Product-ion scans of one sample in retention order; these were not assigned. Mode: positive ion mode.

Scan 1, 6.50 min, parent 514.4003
512.830 18%, 512.333 42%, 508.840 22%, 508.341 27%
506.860 17%, 506.371 47%, 505.864 100%, 414.759 16%
265.149 12%, 117.095 20%

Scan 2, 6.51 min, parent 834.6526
832.600 63%, 817.582 100%, 722.408 46%, 666.818 46%
541.101 49%, 469.860 41%, 427.279 41%, 399.116 43%
326.221 41%, 195.125 43%

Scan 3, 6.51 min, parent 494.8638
493.363 30%, 492.864 70%, 492.363 100%, 486.826 24%
486.325 81%, 484.851 27%, 484.350 67%, 483.847 73%
406.249 29%, 133.085 30%

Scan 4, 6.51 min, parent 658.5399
656.493 100%, 642.481 37%, 641.488 99%, 640.470 25%
597.466 24%, 365.133 38%, 353.223 30%, 315.291 24%
265.168 34%, 177.114 24%

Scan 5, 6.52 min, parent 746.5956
744.557 42%, 730.529 69%, 729.535 95%, 483.369 42%
479.338 42%, 337.097 54%, 284.158 53%, 283.154 62%
221.137 44%, 133.088 100%

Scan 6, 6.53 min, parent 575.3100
573.403 36%, 494.301 36%, 491.344 32%, 455.337 51%
337.102 47%, 283.160 30%, 193.088 37%, 163.075 100%
149.058 68%, 105.035 29%

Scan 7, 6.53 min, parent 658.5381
656.493 63%, 642.484 69%, 641.487 100%, 639.427 46%
365.137 54%, 353.214 32%, 337.105 57%, 265.167 33%
178.120 32%, 177.109 62%

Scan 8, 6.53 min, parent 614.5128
612.471 38%, 598.463 48%, 597.455 100%, 595.442 33%
415.244 28%, 397.245 25%, 365.137 52%, 337.104 39%
177.112 56%, 133.087 31%

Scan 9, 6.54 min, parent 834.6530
819.602 15%, 818.606 23%, 817.588 100%, 579.262 18%
479.185 16%, 441.276 18%, 316.289 15%, 265.171 18%
221.136 17%, 133.086 28%

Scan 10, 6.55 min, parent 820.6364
818.591 60%, 817.590 100%, 804.570 74%, 803.565 62%
379.203 64%, 339.216 58%, 271.159 52%, 177.112 68%
150.060 48%, 133.086 50%

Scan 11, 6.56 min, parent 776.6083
774.557 34%, 773.565 48%, 760.551 75%, 759.542 100%
353.214 37%, 309.194 30%, 257.248 28%, 221.135 37%
177.111 30%, 133.087 63%

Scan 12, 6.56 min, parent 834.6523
819.597 31%, 818.595 27%, 817.584 100%, 641.483 21%
635.368 19%, 571.270 18%, 503.294 19%, 427.152 38%
311.221 19%, 105.070 19%

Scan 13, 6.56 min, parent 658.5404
656.929 20%, 656.496 21%, 643.492 23%, 642.484 20%
641.483 100%, 459.278 28%, 265.159 21%, 221.136 31%
177.115 25%, 133.087 31%

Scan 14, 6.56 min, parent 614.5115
612.466 23%, 598.465 31%, 597.456 100%, 595.448 20%
582.863 23%, 415.254 26%, 337.110 30%, 221.139 17%
177.111 30%, 133.086 31%

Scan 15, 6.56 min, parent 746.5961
744.560 40%, 730.538 83%, 729.539 100%, 548.329 32%
547.340 37%, 363.672 30%, 315.285 56%, 177.109 59%
133.086 35%, 117.095 26%

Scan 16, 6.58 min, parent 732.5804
730.541 53%, 729.535 100%, 717.524 31%, 716.524 80%
715.527 47%, 548.332 31%, 309.193 34%, 301.278 31%
177.111 41%, 133.086 73%

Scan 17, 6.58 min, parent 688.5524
686.524 25%, 685.511 34%, 673.492 23%, 672.494 48%
671.493 100%, 504.316 21%, 315.291 26%, 283.173 21%
177.111 31%, 133.085 36%

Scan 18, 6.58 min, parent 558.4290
555.457 20%, 552.859 20%, 552.369 62%, 550.888 22%
550.388 67%, 549.889 100%, 461.762 17%, 163.074 25%
133.086 30%, 102.066 22%

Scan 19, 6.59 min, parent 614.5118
598.463 50%, 597.457 100%, 582.863 26%, 582.361 41%
415.252 53%, 353.207 22%, 331.222 23%, 271.266 35%
231.195 25%, 177.111 27%

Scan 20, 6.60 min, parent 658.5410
643.485 12%, 642.483 37%, 641.483 100%, 562.406 17%
315.288 13%, 309.190 15%, 265.165 15%, 221.137 16%
177.110 15%, 133.086 18%

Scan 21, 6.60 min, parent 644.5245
642.487 20%, 641.486 32%, 628.470 39%, 627.467 100%
562.396 16%, 459.277 29%, 365.136 17%, 301.275 17%
177.112 23%, 133.087 17%

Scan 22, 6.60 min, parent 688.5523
686.513 73%, 685.513 100%, 681.964 75%, 672.498 66%
671.495 72%, 504.307 56%, 315.293 60%, 221.134 65%
133.085 92%, 117.091 52%

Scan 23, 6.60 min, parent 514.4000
509.341 10%, 508.838 16%, 508.343 28%, 506.863 10%
506.360 55%, 505.862 100%, 414.759 21%, 406.756 9%
271.264 8%, 133.086 29%

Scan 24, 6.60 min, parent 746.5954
731.549 12%, 730.544 30%, 729.533 100%, 729.281 12%
489.904 10%, 265.158 10%, 263.110 10%, 227.233 12%
177.109 11%, 133.085 16%

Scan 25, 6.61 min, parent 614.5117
598.459 43%, 597.457 100%, 416.260 8%, 415.252 29%
315.283 7%, 283.172 8%, 271.264 9%, 221.136 12%
177.111 13%, 133.087 24%

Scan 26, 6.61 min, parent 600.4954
598.459 28%, 584.442 55%, 583.441 100%, 415.250 37%
365.134 62%, 301.274 22%, 261.110 19%, 257.249 26%
177.113 38%, 133.085 27%

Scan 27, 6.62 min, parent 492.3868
486.827 23%, 486.326 24%, 484.854 19%, 484.350 54%
483.848 100%, 395.224 19%, 393.252 8%, 392.748 9%
177.110 8%, 133.086 16%

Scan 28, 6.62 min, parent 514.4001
512.414 77%, 508.843 44%, 508.343 45%, 506.863 32%
506.365 70%, 505.865 100%, 495.393 26%, 415.771 19%
415.253 21%, 133.086 38%

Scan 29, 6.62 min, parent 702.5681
687.517 15%, 686.509 40%, 685.508 100%, 606.420 20%
605.428 82%, 503.309 23%, 365.135 68%, 315.292 15%
163.073 26%, 133.086 21%

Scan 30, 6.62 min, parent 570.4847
555.438 14%, 554.432 28%, 553.429 100%, 371.227 28%
353.207 6%, 271.262 7%, 265.163 6%, 221.138 7%
177.113 10%, 133.088 11%

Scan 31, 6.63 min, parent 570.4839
555.439 7%, 554.431 28%, 553.427 100%, 371.226 29%
309.184 7%, 271.262 9%, 265.163 7%, 221.136 13%
177.111 9%, 133.086 26%

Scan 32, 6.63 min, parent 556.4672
540.416 47%, 539.413 100%, 372.226 14%, 371.226 21%
315.291 16%, 265.163 15%, 258.249 17%, 227.236 18%
221.139 15%, 133.086 28%

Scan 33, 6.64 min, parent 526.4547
510.408 25%, 509.404 100%, 328.209 9%, 327.200 34%
315.293 5%, 271.259 5%, 265.161 7%, 221.135 12%
177.111 9%, 133.086 14%

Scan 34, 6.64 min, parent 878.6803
863.603 29%, 862.614 53%, 861.614 100%, 781.520 21%
315.283 21%, 271.257 21%, 177.112 57%, 142.125 22%
133.085 43%, 115.081 23%

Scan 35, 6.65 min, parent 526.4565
510.405 31%, 509.404 100%, 494.310 11%, 421.351 8%
328.206 18%, 327.202 37%, 315.289 18%, 221.138 12%
177.111 19%, 133.088 15%

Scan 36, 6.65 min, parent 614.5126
599.467 14%, 598.460 34%, 597.456 100%, 421.357 10%
415.252 45%, 271.265 9%, 265.164 15%, 221.139 15%
177.113 11%, 133.086 9%

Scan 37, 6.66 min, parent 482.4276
467.378 8%, 466.382 36%, 465.378 100%, 284.177 8%
283.174 58%, 271.262 9%, 265.165 6%, 243.153 6%
177.112 13%, 133.087 22%

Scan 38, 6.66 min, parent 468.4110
461.836 11%, 452.365 16%, 451.360 100%, 362.220 15%
283.175 29%, 257.252 16%, 221.138 21%, 199.126 17%
177.112 31%, 133.086 38%

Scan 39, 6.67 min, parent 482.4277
467.376 8%, 466.382 16%, 465.378 100%, 284.174 9%
283.176 56%, 271.261 7%, 265.169 8%, 221.137 16%
177.109 19%, 133.086 18%

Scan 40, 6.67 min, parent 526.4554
511.412 11%, 510.409 44%, 509.404 100%, 328.206 8%
327.202 52%, 315.288 14%, 271.262 14%, 221.140 14%
177.114 18%, 133.087 31%

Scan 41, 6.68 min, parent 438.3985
423.358 12%, 422.349 14%, 421.350 100%, 340.206 15%
240.147 11%, 239.149 65%, 221.138 16%, 177.113 29%
151.094 13%, 133.086 27%

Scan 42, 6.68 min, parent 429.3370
279.198 27%, 199.125 36%, 188.101 47%, 183.207 22%
177.111 48%, 168.104 31%, 155.098 25%, 144.074 26%
133.085 100%, 89.108 18%

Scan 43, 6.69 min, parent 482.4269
467.378 15%, 466.383 21%, 465.377 100%, 384.231 9%
284.179 10%, 283.175 70%, 271.265 7%, 221.138 14%
177.113 15%, 133.085 22%

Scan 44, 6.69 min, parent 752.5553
751.002 20%, 750.572 26%, 750.423 24%, 749.564 83%
748.570 100%, 731.550 32%, 708.553 24%, 437.238 20%
225.078 19%, 118.070 19%

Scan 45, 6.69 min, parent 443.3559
441.339 89%, 419.233 55%, 406.266 59%, 380.277 55%
331.185 55%, 166.094 68%, 145.019 55%, 133.084 100%
112.089 64%, 105.072 68%

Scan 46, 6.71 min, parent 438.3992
423.359 6%, 422.353 43%, 421.352 100%, 340.209 7%
271.277 8%, 240.153 18%, 239.149 84%, 177.111 10%
151.090 8%, 133.084 29%

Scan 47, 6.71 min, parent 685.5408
503.305 43%, 353.219 36%, 341.162 34%, 315.292 38%
271.262 35%, 265.163 32%, 221.137 48%, 183.211 34%
177.112 79%, 133.085 100%

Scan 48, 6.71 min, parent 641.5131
459.282 27%, 338.110 27%, 337.104 98%, 326.199 25%
325.198 100%, 309.193 15%, 265.164 14%, 221.136 16%
177.113 22%, 133.086 27%

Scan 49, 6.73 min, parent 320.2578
318.707 5%, 318.204 18%, 303.216 7%, 247.151 8%
219.164 5%, 202.152 9%, 201.147 45%, 173.083 10%
146.089 10%, 145.086 100%

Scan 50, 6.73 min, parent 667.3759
665.469 28%, 664.467 85%, 663.827 4%, 663.464 45%
367.219 4%, 366.140 28%, 365.135 100%, 327.201 4%
326.201 13%, 325.199 49%

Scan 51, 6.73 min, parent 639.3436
635.407 11%, 459.282 12%, 338.104 33%, 337.106 96%
326.197 19%, 325.198 100%, 315.287 17%, 221.138 17%
177.110 13%, 133.086 19%

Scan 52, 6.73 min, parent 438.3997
422.355 27%, 421.355 93%, 340.200 15%, 240.149 12%
239.148 100%, 199.123 10%, 195.125 8%, 183.211 10%
177.114 17%, 133.086 45%

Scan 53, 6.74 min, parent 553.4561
371.229 100%, 315.285 24%, 309.192 14%, 283.177 17%
271.265 21%, 265.165 23%, 227.238 16%, 221.140 20%
177.113 51%, 133.085 66%

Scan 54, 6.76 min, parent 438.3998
423.359 5%, 422.356 21%, 421.351 72%, 243.151 3%
240.155 12%, 239.149 100%, 221.137 8%, 178.110 4%
177.112 16%, 133.086 33%

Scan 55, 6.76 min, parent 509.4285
345.222 10%, 327.200 100%, 315.283 27%, 239.151 26%
221.135 15%, 212.100 11%, 183.210 27%, 179.122 10%
177.114 42%, 133.085 77%

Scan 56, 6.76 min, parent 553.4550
527.987 20%, 372.235 18%, 371.225 74%, 265.169 25%
221.136 23%, 183.213 26%, 178.116 18%, 177.112 76%
134.093 18%, 133.085 100%

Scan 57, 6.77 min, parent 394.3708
378.329 9%, 377.327 67%, 306.124 5%, 259.132 4%
196.125 21%, 195.123 100%, 177.112 13%, 151.098 6%
133.086 18%, 127.150 6%

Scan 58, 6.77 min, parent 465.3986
361.681 11%, 315.292 22%, 284.176 29%, 283.174 100%
271.260 14%, 221.141 13%, 183.210 16%, 177.112 66%
135.097 12%, 133.084 65%

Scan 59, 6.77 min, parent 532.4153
530.465 100%, 530.264 41%, 529.434 52%, 512.413 64%
511.014 43%, 434.245 41%, 267.199 54%, 267.004 43%
184.962 41%, 178.120 41%

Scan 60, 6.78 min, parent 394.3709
378.329 12%, 377.325 67%, 276.116 3%, 196.125 13%
195.124 100%, 177.116 8%, 151.097 3%, 133.084 16%
89.061 3%, 79.066 4%

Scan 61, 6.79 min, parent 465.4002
294.123 10%, 284.178 23%, 283.173 100%, 271.259 9%
265.167 16%, 241.156 9%, 195.119 14%, 183.208 13%
177.112 34%, 133.086 45%

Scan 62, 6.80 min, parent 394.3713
379.339 6%, 378.328 29%, 377.325 79%, 196.125 10%
195.122 100%, 183.209 6%, 177.112 13%, 151.097 7%
133.086 15%, 113.135 5%

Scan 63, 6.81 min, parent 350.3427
334.313 8%, 333.296 37%, 230.150 7%, 183.205 9%
152.098 11%, 151.097 100%, 141.161 6%, 133.086 10%
116.994 6%, 89.060 5%

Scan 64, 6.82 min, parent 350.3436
334.303 15%, 333.298 24%, 184.219 5%, 183.211 10%
152.099 26%, 151.095 100%, 133.086 13%, 127.147 7%
125.140 6%, 107.072 6%

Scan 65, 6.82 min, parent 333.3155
274.164 5%, 260.157 5%, 153.090 5%, 152.101 9%
151.095 10%, 150.062 8%, 149.060 100%, 127.150 10%
106.037 5%, 105.033 34%

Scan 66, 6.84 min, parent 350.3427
334.310 12%, 333.303 20%, 303.212 7%, 290.364 7%
272.051 6%, 183.214 7%, 152.098 6%, 151.097 100%
133.087 13%, 127.148 11%

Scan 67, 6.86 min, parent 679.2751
677.481 4%, 437.354 5%, 417.216 4%, 367.144 6%
366.139 36%, 365.135 100%, 339.102 5%, 338.104 15%
337.104 54%, 244.157 4%

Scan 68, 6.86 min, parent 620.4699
365.134 90%, 337.099 100%, 315.187 84%, 243.096 84%
241.153 90%, 202.128 90%, 193.164 90%, 177.119 94%
164.015 81%, 127.997 90%

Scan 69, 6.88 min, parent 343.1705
341.178 5%, 340.726 6%, 323.183 6%, 309.095 6%
301.142 14%, 287.970 5%, 164.079 20%, 163.075 100%
123.079 5%, 105.034 44%

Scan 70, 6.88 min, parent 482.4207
466.381 28%, 465.378 100%, 400.308 14%, 399.305 13%
284.178 14%, 283.174 82%, 223.204 7%, 221.139 11%
177.114 13%, 133.085 21%

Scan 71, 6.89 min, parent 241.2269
223.204 32%, 205.194 100%, 163.148 33%, 163.074 26%
149.133 48%, 139.111 24%, 135.118 54%, 125.096 23%
121.100 24%, 105.035 34%

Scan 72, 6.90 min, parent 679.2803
677.473 15%, 366.140 24%, 365.136 100%, 338.105 11%
337.103 64%, 244.972 4%, 239.156 3%, 212.775 3%
201.115 4%, 143.003 3%

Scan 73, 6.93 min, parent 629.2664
528.054 69%, 428.356 69%, 414.398 62%, 353.084 62%
271.133 74%, 263.258 62%, 261.104 100%, 255.836 62%
217.083 62%, 105.034 62%

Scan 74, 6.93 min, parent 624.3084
621.440 12%, 427.346 11%, 369.132 13%, 338.115 18%
337.103 14%, 221.120 12%, 173.127 11%, 163.076 100%
106.036 13%, 105.031 34%

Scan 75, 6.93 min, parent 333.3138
284.921 5%, 163.081 6%, 151.098 22%, 150.062 11%
149.059 100%, 138.000 5%, 133.085 7%, 127.004 6%
106.036 6%, 105.034 28%

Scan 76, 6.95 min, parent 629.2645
427.349 34%, 360.173 34%, 337.106 100%, 298.841 38%
261.104 39%, 253.093 41%, 188.104 34%, 164.086 36%
163.077 54%, 106.039 35%

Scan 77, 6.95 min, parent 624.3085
621.454 9%, 427.356 10%, 427.173 11%, 370.137 11%
369.132 18%, 337.110 26%, 221.116 33%, 164.078 14%
163.075 100%, 105.035 60%

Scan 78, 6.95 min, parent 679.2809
677.491 5%, 391.152 3%, 367.135 7%, 366.138 23%
365.135 100%, 338.108 9%, 337.105 44%, 329.812 3%
302.261 3%, 247.931 3%

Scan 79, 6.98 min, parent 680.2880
678.463 7%, 367.146 6%, 366.138 33%, 365.135 100%
338.108 17%, 337.103 52%, 315.169 4%, 177.109 5%
157.122 4%, 139.114 4%

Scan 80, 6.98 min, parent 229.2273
191.176 41%, 173.153 29%, 149.133 53%, 149.059 38%
145.123 33%, 139.113 45%, 135.117 29%, 117.090 71%
111.079 26%, 103.075 100%

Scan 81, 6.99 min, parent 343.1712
341.262 4%, 329.292 4%, 290.252 4%, 164.078 18%
163.075 100%, 135.116 4%, 133.101 4%, 132.100 4%
106.040 11%, 105.033 46%

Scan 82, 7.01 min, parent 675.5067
673.461 4%, 366.141 13%, 365.135 100%, 343.157 5%
337.104 55%, 321.954 4%, 311.298 5%, 269.150 4%
163.075 7%, 149.061 4%

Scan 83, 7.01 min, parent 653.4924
651.430 3%, 645.933 5%, 613.285 4%, 366.139 3%
341.195 3%, 339.114 9%, 338.109 26%, 337.105 100%
243.152 3%, 133.086 3%

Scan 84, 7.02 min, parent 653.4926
647.930 2%, 644.949 4%, 366.136 2%, 339.111 6%
338.107 18%, 337.105 100%, 333.192 2%, 133.083 2%

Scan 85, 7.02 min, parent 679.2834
419.351 3%, 383.116 3%, 366.139 23%, 365.135 100%
364.847 3%, 339.108 5%, 338.107 8%, 337.104 48%
199.132 3%, 101.062 3%

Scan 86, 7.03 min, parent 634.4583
632.760 12%, 632.443 55%, 632.256 23%, 631.949 72%
631.450 100%, 631.237 29%, 622.940 13%, 365.132 13%
337.109 23%, 134.090 14%

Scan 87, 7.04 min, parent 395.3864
378.332 24%, 377.325 100%, 271.261 23%, 196.128 29%
195.123 53%, 177.115 28%, 159.118 30%, 147.116 24%
145.102 49%, 133.102 25%

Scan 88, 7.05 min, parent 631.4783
629.382 8%, 629.237 100%, 507.193 12%, 410.136 14%
409.122 40%, 337.101 10%, 287.094 9%, 262.110 13%
261.110 42%, 133.084 10%

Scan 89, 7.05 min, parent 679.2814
677.442 3%, 677.360 15%, 557.410 4%, 367.148 5%
366.138 21%, 365.135 100%, 338.109 10%, 337.104 57%
335.210 4%, 105.038 3%

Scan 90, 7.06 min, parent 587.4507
585.337 37%, 581.392 37%, 579.914 45%, 579.412 73%
578.907 100%, 378.224 38%, 377.207 39%, 337.098 28%
155.104 25%, 153.083 25%

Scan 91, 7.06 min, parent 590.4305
588.425 59%, 587.926 100%, 587.421 63%, 579.413 32%
578.912 28%, 480.804 14%, 337.106 21%, 221.138 16%
177.113 14%, 133.085 21%

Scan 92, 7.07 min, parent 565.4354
559.873 35%, 559.370 82%, 557.894 40%, 557.401 65%
556.894 100%, 458.783 40%, 365.133 28%, 333.190 37%
133.086 34%, 117.090 23%

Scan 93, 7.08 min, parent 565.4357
559.872 21%, 559.374 88%, 557.899 26%, 557.401 88%
556.897 100%, 548.381 24%, 510.488 24%, 458.780 31%
285.280 44%, 133.084 52%

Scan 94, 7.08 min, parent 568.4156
566.415 52%, 565.915 100%, 565.413 97%, 560.389 14%
559.870 17%, 559.376 41%, 557.399 55%, 556.895 45%
377.206 15%, 133.084 31%

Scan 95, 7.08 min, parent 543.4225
541.305 22%, 537.368 60%, 536.388 40%, 535.886 29%
535.383 69%, 534.883 100%, 519.006 28%, 491.352 20%
377.219 39%, 337.110 25%

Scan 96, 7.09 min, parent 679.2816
677.449 4%, 677.349 6%, 667.413 3%, 367.143 4%
366.138 33%, 365.136 100%, 339.115 4%, 338.107 13%
337.104 67%, 311.291 3%

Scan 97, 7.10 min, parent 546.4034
544.397 42%, 543.899 100%, 543.396 67%, 537.865 16%
537.362 25%, 535.887 17%, 535.388 30%, 534.884 42%
337.104 20%, 177.114 16%

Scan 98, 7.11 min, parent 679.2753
677.349 3%, 519.309 3%, 367.134 7%, 366.140 27%
365.136 100%, 338.106 14%, 337.104 62%, 273.979 3%
208.768 3%, 163.073 3%

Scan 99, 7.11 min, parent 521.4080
515.853 28%, 515.345 37%, 513.875 22%, 513.370 82%
512.867 100%, 377.212 23%, 133.085 23%, 131.071 17%
124.084 22%, 102.067 19%

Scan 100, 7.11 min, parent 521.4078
515.849 28%, 515.346 54%, 513.870 21%, 513.371 60%
513.306 12%, 512.871 100%, 504.860 14%, 406.246 11%
371.788 12%, 177.111 11%

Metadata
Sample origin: Homo sapiens
MS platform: maXis
Preparation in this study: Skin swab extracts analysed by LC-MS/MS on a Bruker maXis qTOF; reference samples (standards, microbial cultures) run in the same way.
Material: skin swab
Study: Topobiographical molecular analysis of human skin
